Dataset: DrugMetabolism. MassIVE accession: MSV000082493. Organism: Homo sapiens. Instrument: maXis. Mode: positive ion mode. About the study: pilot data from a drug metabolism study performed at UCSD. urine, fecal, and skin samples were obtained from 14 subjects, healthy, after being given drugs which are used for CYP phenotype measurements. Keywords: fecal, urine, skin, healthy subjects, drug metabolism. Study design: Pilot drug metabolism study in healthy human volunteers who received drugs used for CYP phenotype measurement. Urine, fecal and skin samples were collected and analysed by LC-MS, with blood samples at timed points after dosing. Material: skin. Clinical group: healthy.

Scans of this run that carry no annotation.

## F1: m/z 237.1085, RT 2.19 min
Tall [> 33 %]: m/z 237.109
Medium [8–33 %]: m/z 137.049	143.069	152.035	162.098	163.071	170.024	207.090	219.102
Short [≤ 8 %]: m/z 117.077	119.078	121.036	141.051	150.008	156.072	160.131	165.071	169.035	174.091	222.066

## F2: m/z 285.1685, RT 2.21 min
Tall [> 33 %]: m/z 285.164
Medium [8–33 %]: m/z 252.037	267.151	271.129
Short [≤ 8 %]: m/z 87.040	99.076	114.052	133.084	147.033	156.014	165.132	167.105	177.111	185.074	201.056	207.165	229.067	250.166	255.074	256.285	259.047	263.098	267.098	268.168	269.138	270.057	283.147	283.174

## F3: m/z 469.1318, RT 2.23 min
Tall [> 33 %]: m/z 469.132
Medium [8–33 %]: m/z 407.135
Short [≤ 8 %]: m/z 95.045	110.064	155.067	161.079	233.067	239.091	241.134	251.115	261.111	267.082	267.109	269.093	281.140	283.108	287.061	294.082	305.031	313.066	313.132	325.088	399.062	408.139	409.081	450.192	458.117	467.172

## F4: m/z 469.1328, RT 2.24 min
Tall [> 33 %]: m/z 469.132
Medium [8–33 %]: m/z 241.136	249.070	251.127	253.104	261.111	267.122	369.126	407.133
Short [≤ 8 %]: m/z 153.029	193.017	198.073	225.044	233.071	257.094	263.222	265.102	269.061	281.097	283.117	285.104	299.159	302.068	321.130	344.150	368.163	375.161	454.251

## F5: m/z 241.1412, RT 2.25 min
Tall [> 33 %]: m/z 241.142
Medium [8–33 %]: m/z 111.079	207.138
Short [≤ 8 %]: m/z 86.091	90.943	97.062	107.079	118.015	119.085	124.991	133.064	141.087	143.105	147.120	170.071	193.034	195.101	205.121	207.099	216.063	217.039	219.008	219.028	219.102	223.128	224.099	225.098	239.118

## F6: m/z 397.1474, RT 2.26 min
Tall [> 33 %]: m/z 397.147
Medium [8–33 %]: m/z 234.086
Short [≤ 8 %]: m/z 88.930	123.040	132.099	133.059	169.049	185.047	185.084	197.093	211.096	218.055	222.084	223.119	235.088	237.106	251.118	252.151	255.124	273.088	285.135	309.094	311.048	315.123	339.102	377.122	377.172	395.159

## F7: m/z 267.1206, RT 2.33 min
Tall [> 33 %]: m/z 267.121
Medium [8–33 %]: m/z 249.121
Short [≤ 8 %]: m/z 99.041	110.070	111.042	121.023	123.112	125.056	131.079	134.046	145.062	154.096	161.085	170.071	183.034	200.073	200.965	203.161	204.079	205.985	209.116	213.990	221.079	225.143	248.127	250.066	250.146	251.198

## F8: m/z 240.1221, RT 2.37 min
Tall [> 33 %]: m/z 240.125
Medium [8–33 %]: m/z 126.053	223.106
Short [≤ 8 %]: m/z 95.083	99.051	120.987	137.090	151.073	158.112	161.092	163.075	165.093	165.121	165.970	169.066	177.086	183.029	187.073	193.112	195.102	196.104	196.164	203.062	204.107	209.048	223.134	224.110	236.769

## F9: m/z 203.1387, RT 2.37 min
Tall [> 33 %]: m/z 203.138
Medium [8–33 %]: m/z 85.035	114.124	139.079	141.091	152.076	156.979	161.061	168.098	169.122	183.078	184.076	200.059
Short [≤ 8 %]: m/z 99.074	133.966	143.103	151.015	189.049

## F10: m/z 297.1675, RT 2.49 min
Tall [> 33 %]: m/z 297.168
Medium [8–33 %]: m/z 207.064	235.132
Short [≤ 8 %]: m/z 83.080	93.068	95.089	99.042	111.039	125.056	147.112	155.118	164.071	171.047	180.109	189.127	199.089	208.106	217.085	223.095	235.106	238.020	245.103	251.104	277.186	278.137	279.129	281.152	295.115

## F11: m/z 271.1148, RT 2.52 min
Tall [> 33 %]: m/z 271.115
Medium [8–33 %]: m/z 142.123	149.088	156.010	171.107	229.158	235.131	236.111	249.071	253.141	269.142
Short [≤ 8 %]: m/z 111.111	113.056	125.082	137.098	152.106	161.001	167.069	171.068	172.116	175.112	177.095	183.110	190.084	201.050	209.114	210.143	215.131

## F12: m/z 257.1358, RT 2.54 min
Tall [> 33 %]: m/z 257.137
Medium [8–33 %]: m/z 107.081	141.045	193.127	201.134	219.075
Short [≤ 8 %]: m/z 113.058	127.076	143.103	148.117	151.071	152.094	153.030	157.082	160.064	161.061	171.061	175.073	178.049	178.129	181.116	194.085	198.105	210.119	229.115	233.069	240.135	249.075

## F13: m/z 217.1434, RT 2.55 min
Tall [> 33 %]: m/z 217.142
Medium [8–33 %]: m/z 84.084	97.098	103.063	125.087	125.959	128.059	137.060	159.078	174.062	187.067	189.084	201.091
Short [≤ 8 %]: m/z 107.079	141.071	147.969	153.088	155.113	169.056	175.080	181.078	181.117	183.078	187.100	195.961	195.994	202.068	215.020

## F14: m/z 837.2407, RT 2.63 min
Tall [> 33 %]: m/z 285.021
Medium [8–33 %]: m/z 156.009	286.023	287.017
Short [≤ 8 %]: m/z 157.017	249.112	267.123	288.020	289.015	575.216

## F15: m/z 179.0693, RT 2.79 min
Tall [> 33 %]: m/z 147.040	161.058	179.067
Medium [8–33 %]: m/z 105.040	119.046	146.034	151.071
Short [≤ 8 %]: m/z 78.047	93.065	97.020	107.082	116.985	121.055	135.040	135.122	137.094	141.055	148.045	150.064	151.039	157.068	159.072	164.042	175.019	177.051

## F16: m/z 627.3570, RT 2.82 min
Tall [> 33 %]: m/z 627.356
Medium [8–33 %]: m/z 624.034
Short [≤ 8 %]: m/z 181.053	209.082	253.115	267.040	287.951	291.158	307.158	308.163	310.167	334.084	339.222	341.160	341.194	353.187	365.201	379.209	387.170	415.165	437.142	438.154	441.171	445.179	623.041	625.040	625.282	625.311

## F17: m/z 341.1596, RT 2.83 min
Tall [> 33 %]: m/z 169.048	170.055	341.158
Medium [8–33 %]: m/z 163.074	171.059	323.147	339.177	339.221
Short [≤ 8 %]: m/z 127.036	135.046	139.037	141.053	141.090	155.025	164.079	181.047	189.122	197.126	203.108	213.090	227.096	245.115	287.129	291.135	305.140	309.132	321.163	339.113

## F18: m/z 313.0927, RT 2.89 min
Tall [> 33 %]: m/z 149.058
Medium [8–33 %]: m/z 105.031	131.087	133.100	145.102	151.031	183.102	209.114	297.142	311.186
Short [≤ 8 %]: m/z 125.061	127.106	135.115	139.075	143.101	153.089	157.095	165.092	166.056	181.050	181.119	215.181	226.119	279.136	293.216	295.081	295.190	311.151

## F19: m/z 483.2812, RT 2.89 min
Tall [> 33 %]: m/z 89.057	133.084	144.076	177.112	188.103	283.158	481.273
Medium [8–33 %]: m/z 124.079	147.043	166.088	181.084	199.155	206.111	225.107	225.138	238.094	263.146	269.138	277.092	297.131	299.165	321.027	358.684	389.136	412.198	428.277	480.253	481.323

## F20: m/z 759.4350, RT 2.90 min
Tall [> 33 %]: m/z 759.434
Short [≤ 8 %]: m/z 133.081	145.100	147.099	167.067	185.135	209.154	217.128	238.104	312.195	337.112	361.124	417.163	418.161	420.257	435.229	436.154	445.114	515.180	519.150	601.373	609.269	650.225	660.770	751.325	755.486	756.501	757.268

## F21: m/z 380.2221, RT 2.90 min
Tall [> 33 %]: m/z 89.056	103.071	129.070	133.083	144.077	151.085	166.094	191.126	195.110	221.149	380.217
Medium [8–33 %]: m/z 131.046	136.035	162.094	177.113	217.122	220.056	222.061	227.089	265.143	287.094	293.191	307.145	322.172	334.218	361.127	361.197	378.713

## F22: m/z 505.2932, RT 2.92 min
Tall [> 33 %]: m/z 89.056	133.083	188.104	293.140	293.172	295.052	295.114	295.187	313.060
Medium [8–33 %]: m/z 144.075	163.072	166.091	181.040	210.118	215.022	263.130	267.052	285.065	291.126	293.102	299.141	317.070	400.177	457.164	459.136	489.256	503.269	503.335

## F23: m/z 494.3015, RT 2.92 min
Tall [> 33 %]: m/z 89.056	133.086	233.080	281.143	283.149	301.098	303.029
Medium [8–33 %]: m/z 80.050	124.076	131.066	149.058	151.039	177.111	185.083	190.119	199.125	221.133	249.044	267.053	282.136	283.083	285.026	285.064	293.134	370.138	388.110	459.132	491.269

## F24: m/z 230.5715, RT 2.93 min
Tall [> 33 %]: m/z 105.030	149.058	197.009
Medium [8–33 %]: m/z 106.033	150.063	160.991	163.025	165.992	179.001	181.036	207.050	215.021	225.066
Short [≤ 8 %]: m/z 95.084	127.072	135.074	137.005	145.016	151.064	151.078	161.989	175.026	180.000	195.110	205.057	208.059	212.096	213.097

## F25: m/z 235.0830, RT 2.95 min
Tall [> 33 %]: m/z 233.079	235.085
Medium [8–33 %]: m/z 105.030
Short [≤ 8 %]: m/z 81.066	105.066	123.080	133.103	149.137	151.112	152.077	172.072	174.063	177.046	178.090	179.027	182.973	185.051	191.102	208.106	211.102	217.081	217.107	219.103	219.144	232.931

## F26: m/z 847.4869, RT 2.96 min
Tall [> 33 %]: m/z 847.484
Short [≤ 8 %]: m/z 134.093	193.125	203.062	207.104	264.161	325.184	411.166	423.216	439.261	445.219	455.246	461.257	652.214	670.681	673.301	724.253	730.516	739.343	800.839	806.828	807.419	808.300	826.504	827.633	839.530	841.899	843.536

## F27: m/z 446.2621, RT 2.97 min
Tall [> 33 %]: m/z 89.057	103.071	133.083	147.097	151.084	177.111	188.103	233.076	234.083	303.085
Medium [8–33 %]: m/z 124.078	129.068	146.092	151.037	155.101	166.089	173.098	174.101	195.112	210.116	217.125	235.085	243.151	257.125	293.135	409.170	443.791	444.236

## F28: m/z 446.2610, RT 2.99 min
Tall [> 33 %]: m/z 89.056	103.072	133.084	147.101	166.087	173.098	177.112	188.101	195.111	217.127	233.080	234.080	239.137	293.139
Medium [8–33 %]: m/z 123.041	129.066	148.105	151.083	191.127	205.080	254.138	261.156	263.134	275.131	303.109	393.229	444.197	444.242

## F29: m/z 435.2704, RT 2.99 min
Tall [> 33 %]: m/z 89.055	102.066	133.083	177.110	233.079
Medium [8–33 %]: m/z 103.072	118.077	125.095	155.098	167.067	183.065	184.122	204.080	209.082	221.132	225.122	234.088	245.140	280.181	307.169	390.231	397.230	401.224	415.180	415.209	432.237	433.218	433.246

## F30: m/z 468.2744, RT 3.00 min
Tall [> 33 %]: m/z 89.055	103.072	133.085	151.084	166.089	173.096	177.110	188.101	195.111	232.133	465.254
Medium [8–33 %]: m/z 90.059	129.071	134.088	144.073	147.099	155.103	191.127	210.115	217.125	239.138	261.148	265.144	267.154	283.170	351.187	466.263	466.285

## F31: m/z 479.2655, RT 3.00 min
Tall [> 33 %]: m/z 479.264
Short [≤ 8 %]: m/z 89.056	103.072	125.094	137.092	144.074	151.082	166.085	173.100	188.104	210.114	232.133	249.153	253.171	254.144	255.145	265.144	267.160	276.165	286.209	369.186	468.271	476.258	476.759	477.210	477.248	477.291	477.763

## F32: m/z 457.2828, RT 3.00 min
Tall [> 33 %]: m/z 89.055	124.079	133.085	155.098	177.113	233.078
Medium [8–33 %]: m/z 87.040	102.062	103.071	117.091	129.068	146.091	147.100	153.090	184.121	199.128	221.137	231.106	234.083	243.154	249.150	327.191	337.096	454.248	454.744	455.196	455.229	455.295

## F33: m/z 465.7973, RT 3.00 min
Tall [> 33 %]: m/z 89.055	103.073	133.085	147.102	177.111	195.108	463.233	464.243
Medium [8–33 %]: m/z 151.083	159.082	160.084	166.091	191.131	210.112	217.123	221.075	221.134	222.094	227.121	233.081	241.109	245.147	249.115	282.024	283.166	373.180	407.212	409.221

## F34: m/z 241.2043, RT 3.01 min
Tall [> 33 %]: m/z 241.203
Medium [8–33 %]: m/z 123.115
Short [≤ 8 %]: m/z 81.065	84.076	85.061	94.995	95.082	99.005	105.031	124.117	140.141	151.108	153.129	154.120	160.038	161.056	174.074	179.143	189.082	195.097	200.044	205.097	207.103	222.121	222.144	223.130	225.113	232.069

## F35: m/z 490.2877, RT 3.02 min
Tall [> 33 %]: m/z 89.056	103.072	133.084	144.074	147.100	166.089	173.096	177.112	195.110
Medium [8–33 %]: m/z 129.071	146.091	151.083	160.089	188.101	191.125	217.123	221.139	232.131	239.140	243.154	261.152	488.226	488.296

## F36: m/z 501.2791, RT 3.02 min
Tall [> 33 %]: m/z 501.277
Medium [8–33 %]: m/z 498.265
Short [≤ 8 %]: m/z 89.059	103.043	103.073	133.085	134.091	144.070	147.101	166.088	173.098	177.112	188.101	189.048	195.113	222.145	232.132	233.084	235.165	239.136	245.144	291.156	468.775	490.297	498.776	499.218	499.256	499.299

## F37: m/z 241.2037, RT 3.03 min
Tall [> 33 %]: m/z 241.203
Medium [8–33 %]: m/z 123.115
Short [≤ 8 %]: m/z 81.066	84.076	95.082	97.026	113.056	124.119	125.087	133.091	139.068	139.115	140.140	144.111	177.126	187.068	188.096	189.077	197.070	200.129	205.126	207.100	223.132	225.113	233.093

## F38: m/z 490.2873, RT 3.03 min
Tall [> 33 %]: m/z 89.054	103.072	133.084	144.074	147.100	151.086	173.098	177.111
Medium [8–33 %]: m/z 90.059	138.058	151.110	175.095	188.101	195.106	200.124	210.120	217.128	239.140	242.141	249.144	251.122	261.146	265.169	283.173	319.184	473.246	487.229	487.264

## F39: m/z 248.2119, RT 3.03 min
Tall [> 33 %]: m/z 248.212
Medium [8–33 %]: m/z 123.114
Short [≤ 8 %]: m/z 79.052	81.067	84.958	109.028	129.058	140.144	144.016	169.085	171.065	177.069	183.072	187.077	189.091	197.064	205.083	215.021	226.088	226.123	228.124	229.091	231.064	233.104	235.072	237.106	238.126	246.143

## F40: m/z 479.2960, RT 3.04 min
Tall [> 33 %]: m/z 89.057	103.070	133.083	155.100	177.111	207.136	477.250
Medium [8–33 %]: m/z 87.038	102.065	146.087	147.104	165.090	168.107	209.083	237.148	243.152	249.149	259.083	264.145	267.155	277.101	285.016	317.087	365.153	388.193	476.248	477.211	477.295

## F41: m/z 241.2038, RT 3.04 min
Tall [> 33 %]: m/z 241.204
Medium [8–33 %]: m/z 123.113
Short [≤ 8 %]: m/z 79.049	81.066	84.077	95.078	105.026	124.118	140.141	145.052	149.067	151.055	156.067	164.077	164.122	165.123	167.074	181.085	185.120	195.089	199.026	203.124	205.122	209.065	214.079	219.100	223.127	225.142

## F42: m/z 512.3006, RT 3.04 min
Tall [> 33 %]: m/z 89.055	103.072	133.082	147.100	151.084	166.088	173.097	177.111	188.105	195.110	509.271
Medium [8–33 %]: m/z 117.088	144.073	167.098	210.119	217.123	221.136	233.078	235.096	239.135	254.142	269.118	283.162	441.276	488.314	510.269	510.439	512.297

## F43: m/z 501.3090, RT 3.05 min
Tall [> 33 %]: m/z 89.056	133.085	177.113
Medium [8–33 %]: m/z 102.062	103.072	134.087	135.089	146.091	147.103	155.099	168.103	178.106	184.119	199.122	221.139	229.109	231.126	255.120	261.146	267.161	353.171	403.176	498.276	498.316	498.793	499.209	499.260	499.287

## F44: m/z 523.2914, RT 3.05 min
Tall [> 33 %]: m/z 523.293
Medium [8–33 %]: m/z 133.083	177.111
Short [≤ 8 %]: m/z 89.055	102.064	103.072	118.077	124.081	146.095	147.099	155.098	166.089	199.121	210.111	221.138	223.091	239.161	261.144	265.164	276.153	337.103	453.290	512.296	520.281	520.782	521.160	521.238	521.297

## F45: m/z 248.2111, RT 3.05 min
Tall [> 33 %]: m/z 248.211
Medium [8–33 %]: m/z 98.094	123.116	129.048	205.101
Short [≤ 8 %]: m/z 105.030	124.116	130.997	143.066	145.100	147.048	153.088	155.099	173.133	176.078	181.011	187.029	189.126	189.162	215.006	227.113	228.121	231.090	233.044	233.151	241.107

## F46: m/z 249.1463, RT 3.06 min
Tall [> 33 %]: m/z 249.147
Short [≤ 8 %]: m/z 79.049	81.066	111.040	121.099	123.115	125.120	135.078	138.043	152.059	161.091	177.084	185.134	188.064	191.102	195.149	199.023	202.106	213.032	214.121	215.092	220.127	226.147	228.101	231.102	232.121	240.195	241.107

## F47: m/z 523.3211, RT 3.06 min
Tall [> 33 %]: m/z 89.055	103.072	133.084	147.100	177.111	521.303
Medium [8–33 %]: m/z 80.051	87.042	102.062	111.074	124.078	146.090	155.097	162.107	199.124	221.143	265.174	295.171	520.288	520.781	521.229
Short [≤ 8 %]: m/z 121.099	178.113	190.121	225.105	309.190	337.100	520.239

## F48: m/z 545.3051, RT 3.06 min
Tall [> 33 %]: m/z 545.305
Medium [8–33 %]: m/z 337.104
Short [≤ 8 %]: m/z 89.054	103.071	133.084	144.071	147.099	151.082	155.096	166.086	177.111	198.086	199.122	221.140	233.077	239.147	254.145	267.159	276.179	319.190	333.130	335.174	338.113	534.314	542.300	542.823	543.319	543.801

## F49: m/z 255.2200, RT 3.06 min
Tall [> 33 %]: m/z 255.220
Medium [8–33 %]: m/z 123.115	169.080
Short [≤ 8 %]: m/z 98.085	98.101	124.116	149.060	155.050	164.053	170.091	174.083	177.044	186.131	190.088	191.102	193.094	209.123	212.198	214.029	215.083	219.115	220.108	225.084	234.097	239.120	239.142	249.054	251.062

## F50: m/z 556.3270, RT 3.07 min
Tall [> 33 %]: m/z 89.055	103.071	133.083	151.081	177.110	195.110	553.339
Medium [8–33 %]: m/z 90.059	117.086	144.077	147.099	153.090	166.088	173.095	188.096	199.120	210.117	217.123	221.141	239.132	261.147	265.162	283.167	553.227	553.294	553.839	554.309	556.328

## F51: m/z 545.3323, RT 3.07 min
Tall [> 33 %]: m/z 89.056	177.111	337.106
Medium [8–33 %]: m/z 80.050	102.065	103.072	111.072	124.079	127.112	133.084	134.085	140.093	146.092	147.099	199.133	206.133	221.138	263.128	335.181	338.113	534.320	542.293	542.830	543.306
Short [≤ 8 %]: m/z 155.101	243.151	543.251	543.793
